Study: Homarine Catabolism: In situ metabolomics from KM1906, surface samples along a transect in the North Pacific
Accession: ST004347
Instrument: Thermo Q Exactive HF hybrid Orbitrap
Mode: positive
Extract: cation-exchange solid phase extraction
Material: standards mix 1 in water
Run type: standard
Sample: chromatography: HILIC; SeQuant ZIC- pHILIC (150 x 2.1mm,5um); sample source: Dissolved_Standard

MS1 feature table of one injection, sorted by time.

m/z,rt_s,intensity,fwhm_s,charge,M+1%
186.953,342,6.0e4,88,-,-
89.080,342,4.3e4,45,-,-
123.056,342,2.8e4,58,-,-
111.067,342,2.6e4,6,-,-
159.158,342,2.5e4,17,-,-
181.015,343,4.7e4,71,-,-
210.186,343,2.6e4,7,-,-
233.112,343,3.7e4,59,-,-
236.917,343,3.3e4,101,-,-
122.060,343,3.0e4,27,-,-
188.948,343,2.8e4,25,-,-
210.029,343,2.7e4,5,-,-
129.103,344,3.6e4,52,-,-
258.127,344,3.3e4,38,-,-
123.081,344,3.1e4,28,-,-
105.070,344,2.8e4,13,-,-
153.128,344,2.5e4,39,-,-
150.128,344,2.4e4,22,-,-
108.045,344,2.4e4,40,-,-
171.102,344,2.4e4,7,-,-
135.102,345,4.3e4,65,-,-
227.307,345,3.7e4,21,-,-
423.359,345,3.5e4,18,-,-
359.205,345,3.4e4,29,-,-
144.077,345,3.1e4,17,-,-
166.966,345,3.0e4,29,-,-
115.076,345,2.7e4,18,-,-
141.114,346,9.5e4,18,-,-
332.186,346,4.0e4,57,-,-
492.405,346,2.8e4,16,-,-
399.395,346,2.4e4,12,-,-
98.061,346,2.4e4,11,-,-
73.066,347,3.0e4,10,-,-
141.091,347,3.0e4,27,-,-
164.079,347,2.6e4,8,-,-
101.060,348,3.2e4,35,-,-
191.164,348,3.2e4,16,-,-
318.301,348,3.2e4,38,-,-
62.037,348,3.0e4,24,-,-
128.107,348,2.7e4,67,-,-
123.965,348,2.4e4,16,-,-
239.148,349,3.6e4,13,-,-
400.992,349,3.3e4,30,-,-
60.057,349,3.3e4,23,-,-
142.098,349,2.6e4,26,-,-
106.050,350,7.6e4,38,-,-
121.072,350,4.5e4,25,-,-
150.113,350,2.9e4,29,-,-
153.077,350,2.8e4,14,-,-
136.076,350,2.5e4,31,-,-
111.067,350,2.5e4,7,-,-
203.139,351,6.2e4,95,-,-
198.185,351,5.8e4,105,-,-
208.935,351,4.9e4,72,-,-
258.207,351,4.0e4,41,-,-
250.051,351,3.6e4,60,-,-
274.122,351,3.3e4,26,-,-
156.102,351,2.9e4,56,-,-
116.053,351,2.6e4,31,-,-
327.078,351,2.4e4,27,-,-
77.039,352,3.7e4,28,-,-
143.154,352,3.5e4,97,-,-
148.112,352,2.7e4,55,-,-
102.067,353,9.2e4,25,-,-
398.994,353,6.5e4,40,-,-
272.970,353,6.3e4,62,-,-
105.045,353,4.7e4,12,-,-
275.278,353,3.4e4,20,-,-
218.211,353,3.3e4,6,-,-
202.217,353,2.4e4,11,-,-
141.114,354,1.1e5,17,-,-
289.249,354,1.0e5,90,-,-
159.065,354,1.0e5,39,-,-
398.374,354,8.2e4,29,-,-
236.113,354,4.1e4,7,-,-
245.195,354,4.0e4,50,-,-
304.248,354,3.9e4,26,-,-
159.031,354,3.6e4,36,-,-
230.916,354,3.2e4,49,-,-
91.042,354,3.0e4,97,-,-
105.070,354,2.9e4,7,-,-
139.076,354,2.8e4,7,-,-
127.075,354,2.6e4,12,-,-
135.117,354,2.5e4,9,-,-
316.189,354,2.4e4,8,-,-
151.112,354,2.4e4,12,-,-
256.264,355,1.0e5,62,-,-
89.060,355,3.6e4,87,-,-
437.374,355,3.1e4,5,-,-
131.034,355,2.6e4,13,-,-
259.130,355,2.4e4,34,-,-
290.269,356,9.1e4,141,-,-
330.264,356,4.7e4,60,-,-
332.280,356,3.3e4,68,-,-
157.123,356,2.4e4,24,-,-
261.121,357,7.8e4,68,-,-
384.403,357,5.2e4,49,-,-
357.968,357,4.7e4,31,-,-
371.327,357,4.6e4,74,-,-
158.986,357,4.3e4,94,-,-
198.149,357,4.1e4,69,-,-
140.107,357,4.1e4,50,-,-
370.118,357,3.7e4,33,-,-
188.948,357,3.0e4,25,-,-
215.164,357,2.9e4,16,-,-
708.513,358,6.8e4,40,-,-
284.295,358,4.0e4,39,-,-
126.075,358,2.6e4,18,-,-
140.986,359,3.4e4,52,-,-
157.170,360,4.2e4,77,-,-
437.346,360,3.5e4,5,-,-
262.144,360,3.4e4,24,-,-
286.238,360,3.3e4,29,-,-
144.928,360,2.8e4,37,-,-
93.045,360,2.8e4,77,-,-
216.979,360,2.5e4,30,-,-
200.968,361,4.0e4,72,-,-
244.264,361,3.9e4,69,-,-
312.229,361,3.8e4,35,-,-
121.102,361,3.1e4,77,-,-
248.164,361,2.5e4,5,-,-
439.354,362,3.6e4,76,-,-
359.205,362,2.8e4,27,-,-
246.170,362,2.7e4,14,-,-
482.405,362,2.4e4,10,-,-
214.984,363,5.8e4,84,-,-
229.073,363,3.7e4,26,-,-
334.311,363,3.6e4,33,-,-
447.348,363,3.1e4,70,-,-
256.166,363,3.1e4,21,-,-
217.304,364,5.5e4,37,-,-
218.978,364,5.5e4,33,-,-
192.024,364,4.9e4,34,-,-
60.058,364,3.7e4,19,-,-
366.373,364,3.0e4,33,-,-
161.092,364,2.8e4,34,-,-
260.151,364,2.7e4,6,-,-
355.369,364,2.7e4,22,-,-
202.217,364,2.6e4,8,-,-
384.359,365,4.7e4,111,-,-
162.009,365,4.4e4,33,-,-
425.267,365,4.1e4,35,-,-
411.990,365,3.5e4,81,-,-
193.159,365,3.1e4,56,-,-
258.207,365,2.9e4,46,-,-
210.029,365,2.6e4,13,-,-
167.038,365,9.3e4,41,-,-
216.196,365,4.0e4,36,-,-
213.149,365,3.6e4,23,-,-
283.263,365,2.8e4,13,-,-
88.051,365,2.8e4,32,-,-
220.170,365,2.7e4,21,-,-
259.130,365,2.6e4,10,-,-
240.233,365,2.5e4,24,-,-
382.130,366,3.7e4,9,-,-
127.087,366,3.3e4,39,-,-
521.359,366,3.2e4,55,-,-
252.145,366,3.1e4,23,-,-
239.149,366,3.1e4,41,-,-
297.243,366,3.1e4,46,-,-
227.164,366,3.0e4,39,-,-
256.227,366,2.8e4,12,-,-
189.149,366,2.7e4,9,-,-
202.144,366,2.7e4,15,-,-
316.189,366,2.6e4,11,-,-
234.186,367,4.9e4,77,-,-
218.211,367,3.8e4,31,-,-
246.243,367,3.5e4,81,-,-
239.128,367,3.5e4,8,-,-
183.138,367,3.1e4,13,-,-
108.081,367,3.1e4,58,-,-
183.102,367,2.9e4,53,-,-
330.301,367,2.8e4,7,-,-
131.082,367,2.4e4,12,-,-
199.169,368,6.4e4,77,-,-
186.185,368,3.3e4,80,-,-
356.280,368,2.7e4,22,-,-
261.243,368,2.5e4,7,-,-
160.023,368,2.5e4,19,-,-
182.165,368,2.4e4,15,-,-
268.155,368,2.4e4,22,-,-
150.027,369,6.8e4,85,-,-
262.238,369,2.7e4,20,-,-
230.085,369,2.5e4,19,-,-
258.279,370,3.3e4,13,-,-
123.965,370,2.9e4,41,-,-
197.154,370,2.8e4,41,-,-
202.964,370,2.4e4,8,-,-
112.980,371,5.2e4,69,-,-
437.346,371,2.9e4,34,-,-
251.991,372,2.8e4,43,-,-
125.082,373,3.1e4,14,-,-
225.185,373,2.5e4,21,-,-
200.238,373,2.4e4,23,-,-
227.298,375,2.6e4,16,-,-
182.191,377,4.3e4,12,-,-
115.076,377,2.6e4,43,-,-
482.406,377,2.4e4,18,-,-
143.107,377,2.4e4,22,-,-
262.144,377,3.2e4,28,-,-
138.092,377,3.0e4,30,-,-
340.394,377,2.6e4,31,-,-
261.243,377,2.5e4,18,-,-
246.170,377,2.4e4,8,-,-
298.097,379,4.2e4,84,-,-
157.123,379,2.4e4,15,-,-
90.056,380,2.9e4,31,-,-
259.130,380,2.7e4,7,-,-
302.306,381,3.3e4,29,-,-
133.105,382,8.9e4,9,-,-
195.138,382,2.4e4,29,-,-
337.330,383,2.6e4,9,-,-
230.917,384,2.7e4,25,-,-
125.082,384,2.5e4,20,-,-
203.184,384,2.5e4,16,-,-
193.159,385,3.4e4,32,-,-
170.154,387,3.3e4,69,-,-
211.170,388,3.5e4,80,-,-
241.216,388,3.0e4,27,-,-
163.148,389,2.4e4,25,-,-
163.079,391,2.8e4,24,-,-
181.123,392,3.2e4,46,-,-
123.081,392,2.6e4,34,-,-
148.112,392,2.6e4,9,-,-
200.988,393,4.9e4,20,-,-
147.081,393,4.5e4,28,-,-
218.104,393,3.5e4,19,-,-
147.931,393,2.4e4,13,-,-
227.184,394,4.8e4,56,-,-
198.113,394,2.7e4,9,-,-
262.238,394,2.4e4,9,-,-
176.066,394,3.8e4,25,-,-
205.086,394,3.5e4,69,-,-
160.092,394,3.4e4,19,-,-
114.055,394,3.0e4,9,-,-
202.217,394,2.9e4,21,-,-
150.128,394,2.6e4,12,-,-
181.159,394,2.4e4,9,-,-
231.252,395,2.9e4,7,-,-
332.280,395,2.5e4,9,-,-
269.248,396,2.9e4,8,-,-
138.055,396,2.5e4,15,-,-
158.097,396,2.5e4,30,-,-
344.316,397,4.0e4,91,-,-
227.296,397,3.4e4,12,-,-
252.144,397,2.8e4,29,-,-
142.086,397,2.8e4,23,-,-
355.369,397,2.8e4,16,-,-
242.015,397,2.6e4,12,-,-
99.092,397,2.4e4,6,-,-
116.071,398,7.2e4,30,-,-
162.014,398,6.7e4,23,-,-
370.234,398,3.2e4,13,-,-
126.092,398,2.9e4,20,-,-
146.040,398,2.8e4,23,-,-
193.095,398,2.6e4,6,-,-
120.081,399,1.1e5,9,-,-
126.067,399,3.5e4,20,-,-
185.117,399,3.3e4,45,-,-
226.211,399,3.1e4,23,-,-
142.159,399,3.0e4,37,-,-
108.081,399,2.9e4,6,-,-
279.890,399,2.5e4,15,-,-
88.051,400,3.2e4,13,-,-
158.118,400,3.1e4,17,-,-
259.130,400,3.1e4,8,-,-
213.149,400,3.0e4,12,-,-
157.086,400,2.8e4,18,-,-
354.051,401,3.5e4,20,-,-
399.395,401,3.2e4,6,-,-
180.102,401,3.0e4,57,-,-
264.160,401,2.7e4,25,-,-
246.170,401,2.6e4,8,-,-
160.097,401,2.6e4,14,-,-
227.201,402,5.1e4,12,-,-
133.108,402,3.3e4,11,-,-
127.076,402,2.9e4,28,-,-
241.216,402,2.6e4,5,-,-
179.143,402,2.6e4,5,-,-
356.280,402,2.4e4,15,-,-
164.107,402,2.4e4,7,-,-
84.081,403,4.9e4,36,-,-
191.164,403,3.2e4,6,-,-
146.109,403,2.8e4,7,-,-
240.142,404,9.6e4,90,-,-
219.048,404,3.1e4,47,-,-
133.099,404,2.9e4,14,-,-
93.071,404,2.8e4,6,-,-
262.144,405,3.8e4,6,-,-
60.058,405,3.7e4,20,-,-
536.166,405,3.5e4,34,-,-
239.128,405,3.0e4,13,-,-
248.164,405,2.8e4,9,-,-
145.099,405,6.2e4,23,-,-
313.176,405,5.1e4,6,-,-
66.035,405,4.1e4,46,-,-
90.056,405,3.5e4,12,-,-
154.086,405,3.1e4,51,-,-
117.066,407,4.3e4,7,-,-
382.083,407,4.1e4,23,-,-
259.131,407,3.5e4,6,-,-
132.965,407,2.5e4,6,-,-
112.087,407,3.9e4,13,-,-
230.065,407,2.7e4,10,-,-
209.154,408,5.2e4,27,-,-
119.016,408,4.2e4,12,-,-
299.259,408,4.0e4,55,-,-
439.353,408,3.8e4,7,-,-
60.058,408,3.6e4,4,-,-
122.060,408,2.7e4,48,-,-
73.077,409,1.0e5,8,-,-
297.123,409,9.0e4,6,-,-
101.071,409,7.5e4,17,-,-
319.118,409,6.7e4,3,-,-
322.186,409,4.9e4,12,-,-
107.086,409,4.4e4,21,-,-
167.107,409,4.3e4,51,-,-
252.144,409,3.7e4,6,-,-
211.108,409,3.5e4,34,-,-
110.072,409,3.3e4,61,-,-
109.077,409,3.2e4,9,-,-
271.132,409,3.2e4,8,-,-
73.066,409,3.2e4,52,-,-
167.093,410,5.1e4,15,-,-
166.050,410,3.2e4,42,-,-
89.080,410,3.0e4,4,-,-
100.040,411,5.9e4,73,-,-
243.121,411,4.9e4,18,-,-
211.169,411,3.2e4,7,-,-
123.947,411,2.9e4,7,-,-
412.178,412,6.4e4,16,-,-
230.175,412,4.5e4,26,-,-
117.103,413,6.8e4,33,-,-
170.118,413,5.3e4,45,-,-
156.102,413,3.6e4,8,-,-
419.316,414,5.9e4,36,-,-
354.170,414,4.0e4,14,-,-
106.053,414,3.8e4,22,-,-
169.122,415,3.5e4,65,-,-
145.979,415,3.4e4,8,-,-
227.176,415,3.3e4,8,-,-
99.092,415,2.6e4,5,-,-
401.125,415,5.9e4,19,-,-
231.126,415,4.1e4,12,-,-
77.073,416,1.0e5,24,-,-
373.129,416,9.3e4,18,-,-
391.098,416,7.0e4,16,-,-
110.072,416,6.8e4,5,-,-
224.018,416,6.6e4,16,-,-
289.123,416,5.9e4,20,-,-
142.123,416,5.2e4,145,-,-
234.918,416,5.1e4,22,-,-
143.154,416,3.9e4,20,-,-
131.082,416,3.9e4,25,-,-
139.112,416,3.4e4,6,-,-
159.031,416,3.3e4,8,-,-
61.011,417,9.2e4,24,-,-
85.077,417,7.5e4,33,-,-
384.110,417,6.5e4,27,-,-
326.057,417,5.5e4,24,-,-
60.058,417,4.9e4,8,-,-
294.207,417,4.9e4,31,-,-
96.045,417,4.9e4,29,-,-
400.039,417,4.8e4,15,-,-
324.077,417,4.1e4,6,-,-
125.082,417,3.5e4,5,-,-
213.094,417,2.6e4,11,-,-
373.164,418,8.6e4,22,-,-
195.088,419,6.2e4,31,-,-
195.138,419,4.0e4,6,-,-
144.077,419,3.9e4,7,-,-
324.217,419,3.8e4,12,-,-
183.417,420,6.1e4,16,-,-
201.090,420,6.0e4,17,-,-
215.164,420,4.4e4,7,-,-
357.070,420,4.3e4,11,-,-
234.185,420,4.3e4,11,-,-
199.181,420,3.8e4,9,-,-
187.071,420,3.1e4,9,-,-
334.119,421,1.2e5,17,-,-
572.159,421,8.2e4,18,-,-
227.290,421,6.9e4,13,-,-
288.167,421,5.9e4,13,-,-
125.096,421,5.9e4,12,-,-
135.102,421,5.0e4,22,-,-
253.007,421,3.6e4,10,-,-
128.107,421,3.2e4,12,-,-
87.027,422,1.1e5,21,-,-
288.131,422,9.1e4,22,-,-
167.093,422,5.5e4,20,-,-
375.081,422,5.0e4,16,-,-
155.107,422,4.6e4,11,-,-
259.132,422,4.4e4,12,-,-
82.053,422,4.3e4,5,-,-
147.081,422,4.0e4,4,-,-
123.117,422,3.8e4,38,-,-
111.081,422,3.7e4,18,-,-
377.174,422,3.6e4,7,-,-
151.058,423,9.6e4,15,-,-
178.049,423,7.9e4,24,-,-
